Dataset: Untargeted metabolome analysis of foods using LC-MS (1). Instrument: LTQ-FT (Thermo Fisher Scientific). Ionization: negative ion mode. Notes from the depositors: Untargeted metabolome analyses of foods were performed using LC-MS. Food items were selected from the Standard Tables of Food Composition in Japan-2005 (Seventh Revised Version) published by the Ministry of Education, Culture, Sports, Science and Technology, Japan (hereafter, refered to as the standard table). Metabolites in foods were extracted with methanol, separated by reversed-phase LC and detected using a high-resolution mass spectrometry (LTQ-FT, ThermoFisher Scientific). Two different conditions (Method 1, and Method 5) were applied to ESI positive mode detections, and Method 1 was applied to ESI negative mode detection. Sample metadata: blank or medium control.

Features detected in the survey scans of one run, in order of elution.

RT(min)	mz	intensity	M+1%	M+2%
34.05	552.436	4.7e2	-	-
34.19	613.810	5.6e2	-	-
34.23	424.951	4.7e2	-	-
34.36	690.526	5.8e2	-	-
34.66	613.820	6.5e2	-	-
34.66	690.549	6.5e2	-	-
34.66	552.443	4.6e2	-	-
34.98	1110.198	4.8e2	-	-
35.11	613.808	7.8e2	-	-
35.11	1381.029	5.1e2	-	-
35.15	424.957	5.1e2	-	-
35.23	690.532	6.5e2	-	-
35.41	690.554	6.0e2	-	-
35.41	613.831	5.8e2	-	-
35.87	564.724	5.3e2	-	-
35.91	613.823	5.9e2	-	-
36.00	690.533	5.7e2	-	-
36.03	552.428	5.3e2	-	-
36.29	613.809	6.6e2	-	-
36.32	789.175	4.9e2	-	-
36.57	613.790	4.8e2	-	-
36.77	690.535	6.4e2	-	-
36.81	1110.183	4.8e2	-	-
36.97	613.804	6.4e2	-	-
37.02	789.170	4.9e2	-	-
37.14	559.454	6.6e2	-	-
37.18	690.509	6.8e2	-	-
37.18	552.404	5.1e2	-	-
37.18	480.173	4.9e2	-	-
37.29	613.814	7.8e2	-	-
37.29	690.536	6.5e2	-	-
37.29	502.213	5.3e2	-	-
37.29	789.183	5.1e2	-	-
37.29	394.597	5.0e2	-	-
37.37	516.976	1.1e3	-	-
37.37	960.971	4.7e2	-	-
37.54	613.805	6.6e2	-	-
37.66	613.823	6.5e2	-	-
37.66	690.549	5.9e2	-	-
37.99	483.725	6.8e2	-	-
38.07	613.814	7.1e2	-	-
38.07	690.542	6.7e2	-	-
38.07	479.852	6.2e2	-	-
38.07	1110.153	5.0e2	-	-
38.11	789.195	4.6e2	-	-
38.15	552.440	5.3e2	-	-
38.35	520.468	6.6e2	-	-
38.56	747.871	5.1e2	-	-
38.67	613.798	8.2e2	-	-
38.67	690.518	7.1e2	-	-
38.67	552.423	5.5e2	-	-
38.79	1110.140	5.0e2	-	-
38.83	225.008	6.9e2	-	-
38.87	225.007	5.8e2	-	-
38.91	613.809	7.5e2	-	-
38.91	690.532	7.4e2	-	-
38.91	552.427	5.5e2	-	-
38.95	479.852	4.9e2	-	-
39.14	1381.030	4.6e2	-	-
39.33	690.544	7.4e2	-	-
39.37	482.104	7.2e2	-	-
39.44	613.829	7.9e2	-	-
39.44	690.556	7.5e2	-	-
39.44	394.608	5.0e2	-	-
39.44	424.963	4.6e2	-	-
39.63	552.437	6.5e2	-	-
39.63	789.189	5.9e2	-	-
39.63	394.602	5.6e2	-	-
39.82	690.523	5.5e2	-	-
40.04	613.813	8.6e2	-	-
40.04	690.544	7.3e2	-	-
40.04	789.190	5.7e2	-	-
40.04	424.952	5.0e2	-	-
40.04	960.971	4.6e2	-	-
40.08	479.853	5.9e2	-	-
40.08	1381.048	4.9e2	-	-
40.14	552.448	6.1e2	-	-
40.14	1110.003	4.7e2	-	-
40.41	394.595	4.9e2	-	-
40.45	690.531	8.0e2	-	-
40.45	789.171	6.7e2	-	-
40.45	1381.015	4.8e2	-	-
40.48	552.420	5.7e2	-	-
40.48	394.589	4.7e2	-	-
40.52	406.902	6.2e2	-	-
40.70	1380.981	5.7e2	-	-
40.70	558.584	4.6e2	-	-
40.73	424.940	4.6e2	-	-
40.77	844.095	5.0e2	-	-
40.81	424.929	5.6e2	-	-
40.81	448.262	4.6e2	-	-
40.95	1266.986	5.9e2	-	-
40.95	520.970	4.8e2	-	-
41.09	1109.809	4.8e2	-	-
41.13	613.799	7.4e2	-	-
41.20	394.593	4.6e2	-	-
41.28	483.725	5.6e2	-	-
41.36	613.805	7.6e2	-	-
41.36	789.177	4.8e2	-	-
41.58	552.453	4.6e2	-	-
